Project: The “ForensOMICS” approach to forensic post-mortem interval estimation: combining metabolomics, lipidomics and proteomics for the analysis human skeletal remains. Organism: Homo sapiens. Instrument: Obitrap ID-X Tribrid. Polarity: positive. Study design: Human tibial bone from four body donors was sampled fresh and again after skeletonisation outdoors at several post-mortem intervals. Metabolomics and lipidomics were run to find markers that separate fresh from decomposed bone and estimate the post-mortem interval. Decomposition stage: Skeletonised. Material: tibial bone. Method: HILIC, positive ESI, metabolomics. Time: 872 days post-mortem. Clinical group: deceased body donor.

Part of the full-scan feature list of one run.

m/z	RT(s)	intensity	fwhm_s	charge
627.101	366	4.3e4	7	-
519.042	366	3.7e4	3	-
269.211	366	3.5e4	9	-
950.724	366	3.4e4	6	-
231.170	368	4.0e4	7	-
173.459	368	2.8e5	3	-
151.086	368	4.1e4	7	-
147.112	369	6.4e4	4	-
315.227	369	6.2e4	7	-
602.943	369	3.4e4	7	-
909.621	370	3.4e4	7	-
278.111	371	8.5e4	10	-
252.095	371	6.9e4	6	-
239.102	371	6.6e4	12	-
393.210	371	5.7e4	15	-
173.458	371	2.7e5	3	-
102.127	371	5.9e4	49	-
196.069	371	4.3e4	6	-
423.777	371	3.9e4	13	-
643.405	373	4.7e5	2	2
505.389	373	4.7e5	2	2
813.571	373	4.5e5	2	2
755.529	373	4.5e5	2	2
564.358	373	4.4e5	6	1
731.457	373	4.3e5	2	2
665.418	373	4.1e5	5	2
621.391	373	3.9e5	4	2
835.584	373	3.8e5	2	2
344.228	373	3.7e5	15	1
777.543	373	3.7e5	2	2
687.431	373	3.6e5	6	2
535.399	373	3.6e5	14	2
326.377	373	3.5e5	2	1
523.000	373	3.4e5	5	3
599.379	373	3.3e5	2	2
857.597	373	3.3e5	3	2
493.650	373	3.3e5	4	3
537.675	373	3.2e5	5	3
775.483	373	3.2e5	2	2
753.470	373	3.2e5	2	2
